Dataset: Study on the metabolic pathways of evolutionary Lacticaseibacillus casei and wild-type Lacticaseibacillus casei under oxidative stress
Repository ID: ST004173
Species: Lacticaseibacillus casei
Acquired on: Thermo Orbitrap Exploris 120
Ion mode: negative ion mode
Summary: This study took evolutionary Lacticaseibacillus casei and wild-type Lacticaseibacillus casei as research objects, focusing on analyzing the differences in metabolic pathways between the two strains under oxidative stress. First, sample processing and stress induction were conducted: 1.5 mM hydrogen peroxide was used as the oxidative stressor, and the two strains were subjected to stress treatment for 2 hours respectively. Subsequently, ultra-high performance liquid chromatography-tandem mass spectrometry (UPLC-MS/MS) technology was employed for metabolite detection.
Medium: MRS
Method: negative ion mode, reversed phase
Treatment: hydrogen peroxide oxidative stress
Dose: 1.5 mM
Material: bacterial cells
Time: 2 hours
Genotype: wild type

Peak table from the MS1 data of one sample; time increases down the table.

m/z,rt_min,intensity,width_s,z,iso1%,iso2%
131.035,1.96,7.1e5,12,-,-,-
89.021,1.96,4.0e5,10,-,-,-
346.162,1.97,1.1e6,3,1,16,-
117.019,1.97,9.1e5,2,-,-,-
302.136,1.98,7.2e5,3,1,14,-
497.237,1.98,8.1e5,8,1,24,-
197.808,1.99,1.6e6,17,-,-,-
276.099,1.99,1.6e6,5,1,14,-
195.811,1.99,1.3e6,17,-,-,-
199.805,1.99,8.3e5,6,-,-,-
213.889,1.99,4.0e5,19,-,-,-
96.960,2.00,3.0e6,3,-,-,-
117.019,2.00,9.2e5,3,-,-,-
312.076,2.00,4.2e5,5,1,17,34
249.088,2.01,4.2e5,4,-,-,-
187.861,2.01,5.1e5,25,-,-,-
332.183,2.01,4.8e5,4,-,-,-
452.179,2.02,6.1e5,14,-,-,-
357.214,2.02,6.7e5,4,1,19,-
277.120,2.04,2.0e6,3,1,16,-
244.130,2.04,2.3e6,4,1,13,-
117.019,2.05,1.0e6,2,-,-,-
286.177,2.06,1.8e6,4,1,14,-
332.147,2.06,1.4e6,5,1,15,-
322.154,2.06,9.1e5,2,1,14,38
280.107,2.06,4.5e5,3,-,-,-
389.120,2.06,7.8e5,5,1,19,-
315.168,2.06,6.2e5,5,1,16,-
360.178,2.07,3.3e6,2,1,16,-
96.960,2.07,3.0e6,4,-,-,-
188.057,2.07,1.3e6,5,1,8,-
117.019,2.07,1.3e6,1,-,-,-
566.259,2.07,8.7e5,10,-,-,-
440.179,2.07,6.8e5,8,1,24,-
278.104,2.07,4.0e5,4,-,-,-
316.152,2.07,2.7e6,3,1,14,4
129.056,2.07,1.4e6,174,-,-,-
373.173,2.07,1.0e6,4,1,20,-
345.178,2.07,7.9e5,3,1,13,-
324.133,2.07,7.6e5,3,1,17,-
545.123,2.07,7.2e5,5,1,28,-
362.101,2.08,3.2e6,5,1,18,32
288.157,2.08,3.1e6,3,1,13,-
213.125,2.08,9.6e5,5,-,-,-
119.035,2.08,8.5e5,10,-,-,-
416.021,2.08,8.2e5,6,1,19,30
217.120,2.08,2.5e6,2,1,12,-
419.047,2.08,1.5e6,5,-,-,-
180.067,2.08,7.4e5,4,-,-,-
372.189,2.08,6.9e5,2,1,17,-
377.193,2.08,4.0e5,4,-,-,-
217.030,2.09,1.7e6,6,-,-,-
344.135,2.09,1.2e6,4,1,24,-
593.147,2.09,1.1e6,4,1,36,9
712.221,2.09,9.6e5,3,1,49,11
437.084,2.09,8.6e5,5,1,25,-
287.089,2.09,8.0e5,4,1,18,-
111.009,2.09,7.6e5,6,-,-,-
548.149,2.09,7.3e5,4,-,-,-
311.006,2.09,6.0e5,7,-,-,-
937.451,2.09,5.9e5,6,1,48,16
232.059,2.09,5.6e5,5,-,-,-
428.215,2.09,5.3e5,3,-,-,-
338.136,2.09,5.2e5,3,-,-,-
358.092,2.09,5.2e5,5,1,18,-
627.275,2.09,4.9e5,14,1,36,-
427.080,2.09,4.9e5,4,1,26,-
214.072,2.09,4.7e5,4,-,-,-
299.973,2.09,2.0e6,6,-,-,-
302.136,2.09,1.4e6,3,1,14,-
277.060,2.09,1.2e6,5,-,-,-
318.010,2.09,1.2e6,6,-,-,-
554.259,2.09,8.4e5,7,1,38,-
241.083,2.09,6.2e5,4,-,-,-
301.152,2.09,5.6e5,4,1,17,-
421.044,2.09,5.4e5,5,-,-,-
403.184,2.09,4.4e5,4,-,-,-
316.188,2.10,3.1e6,5,1,18,-
129.019,2.10,1.2e6,17,-,-,-
301.970,2.10,6.7e5,6,-,-,-
428.068,2.10,5.5e5,6,-,-,-
289.945,2.10,2.0e6,6,-,-,-
346.162,2.10,1.7e6,4,1,16,-
291.942,2.10,1.2e6,6,-,-,-
352.164,2.10,7.4e5,5,1,16,33
284.162,2.11,3.3e6,3,1,13,-
112.986,2.11,7.4e5,17,-,-,-
336.157,2.11,4.8e5,4,-,-,-
341.147,2.11,4.7e5,5,1,21,-
271.150,2.11,4.4e5,7,-,-,-
279.057,2.11,4.2e5,4,-,-,-
342.167,2.11,4.0e5,4,-,-,-
216.036,2.11,4.0e5,6,-,-,-
274.141,2.11,2.3e6,3,1,13,-
406.183,2.11,4.6e5,5,-,-,-
188.093,2.11,6.1e5,5,-,-,-
474.073,2.12,6.9e5,6,-,-,-
96.960,2.12,2.7e6,4,-,-,-
302.172,2.12,2.0e6,3,1,14,-
510.240,2.12,3.9e5,11,-,-,-
471.221,2.13,1.2e6,7,1,18,-
117.019,2.13,1.1e6,8,-,-,-
115.040,2.13,7.2e5,12,-,-,-
616.259,2.13,5.9e5,5,-,-,-
509.237,2.15,1.3e6,12,-,-,-
359.157,2.16,7.9e5,6,-,-,-
131.035,2.17,6.1e5,5,-,-,-
96.970,2.18,1.8e6,19,-,-,-
374.157,2.19,4.0e5,6,1,17,-
694.280,2.19,6.7e5,8,-,-,-
91.004,2.20,1.3e6,60,-,-,-
72.993,2.20,1.1e6,13,-,-,-
235.073,2.21,1.1e6,4,1,16,-
146.939,2.21,1.5e6,7,-,-,-
626.243,2.21,7.3e5,9,1,30,-
72.993,2.22,8.1e5,3,-,-,-
131.035,2.23,6.0e5,6,-,-,-
219.078,2.24,2.7e6,5,1,13,-
258.146,2.24,7.3e5,4,-,-,-
301.152,2.25,7.7e5,4,1,16,-
248.033,2.25,6.2e5,4,1,11,32
288.157,2.26,1.7e6,5,1,14,-
212.057,2.26,1.9e6,4,-,-,-
117.019,2.27,9.5e5,1,-,-,-
72.993,2.28,7.6e5,3,-,-,-
100.004,2.28,5.5e5,5,-,-,-
102.949,2.28,4.7e5,14,-,-,-
96.960,2.29,2.3e6,4,-,-,-
387.189,2.29,5.7e5,4,-,-,-
201.125,2.30,4.5e5,3,-,-,-
244.130,2.30,1.9e6,4,1,12,-
198.936,2.31,1.5e6,39,-,-,-
235.926,2.31,1.1e6,51,-,-,-
296.125,2.32,5.6e5,9,1,15,-
332.146,2.33,2.2e6,4,1,13,2
117.019,2.33,8.4e5,3,-,-,-
119.035,2.33,6.4e5,4,-,-,-
164.836,2.33,1.0e6,33,-,-,-
213.088,2.33,8.5e5,5,1,11,-
121.030,2.33,4.5e5,3,-,-,-
122.025,2.33,4.4e5,9,-,-,-
160.842,2.34,3.3e6,33,1,3,95
129.019,2.34,8.4e5,2,-,-,-
190.929,2.35,2.2e6,38,-,-,-
284.162,2.35,4.7e5,6,1,14,-
346.162,2.36,1.5e6,5,1,16,-
467.190,2.36,8.8e5,8,1,22,-
121.030,2.37,4.7e5,2,-,-,-
277.083,2.38,2.3e6,5,1,15,-
189.858,2.39,4.0e5,30,-,-,-
388.172,2.40,9.4e5,4,1,17,-
112.986,2.40,6.7e5,8,-,-,-
102.949,2.40,4.8e5,25,-,-,-
207.931,2.40,4.4e5,42,-,-,-
288.157,2.40,9.0e5,4,1,15,-
187.861,2.40,6.0e5,30,-,-,-
121.030,2.40,4.4e5,2,-,-,-
119.035,2.41,6.4e5,9,-,-,-
115.040,2.42,6.3e5,14,-,-,-
467.226,2.42,5.5e5,8,1,24,-
197.808,2.42,1.8e6,26,-,-,-
195.811,2.42,1.4e6,26,-,-,-
222.077,2.42,1.4e6,6,-,-,-
199.805,2.42,8.9e5,26,-,-,-
180.900,2.43,4.3e5,35,-,-,-
96.960,2.43,1.9e6,1,-,-,-
302.136,2.43,5.9e5,4,1,16,-
117.019,2.44,8.2e5,1,-,-,-
371.194,2.44,5.5e5,6,1,16,-
72.993,2.45,8.9e5,3,-,-,-
131.035,2.46,1.1e6,7,1,7,-
88.004,2.46,7.2e5,2,-,-,-
286.177,2.46,6.2e5,4,1,14,-
351.144,2.46,4.5e5,4,1,18,34
430.194,2.46,7.9e5,6,-,-,-
100.004,2.46,5.4e5,11,-,-,-
96.960,2.47,1.9e6,3,-,-,-
217.119,2.47,1.3e6,3,1,11,-
330.167,2.47,1.2e6,4,1,14,-
360.178,2.47,5.1e5,4,1,18,-
274.141,2.47,4.2e5,4,-,-,-
326.136,2.47,7.9e5,7,1,15,-
287.034,2.47,4.4e5,3,-,-,-
231.135,2.48,4.9e5,3,1,11,-
96.970,2.48,1.6e6,3,-,-,-
428.215,2.49,9.3e5,6,-,-,-
354.131,2.49,7.7e5,7,-,-,-
156.067,2.50,1.1e6,5,1,9,-
117.019,2.50,9.1e5,3,-,-,-
122.025,2.50,4.3e5,47,-,-,-
96.960,2.50,1.9e6,5,-,-,-
332.183,2.50,1.1e6,4,1,15,-
349.162,2.50,5.7e5,5,1,17,-
293.114,2.51,2.2e6,4,1,20,-
525.232,2.52,5.1e5,7,1,25,-
117.019,2.52,8.2e5,2,-,-,-
443.226,2.53,1.1e6,5,1,21,-
314.136,2.53,1.0e6,5,1,14,-
272.162,2.54,7.7e5,4,1,13,-
96.970,2.54,1.5e6,3,-,-,-
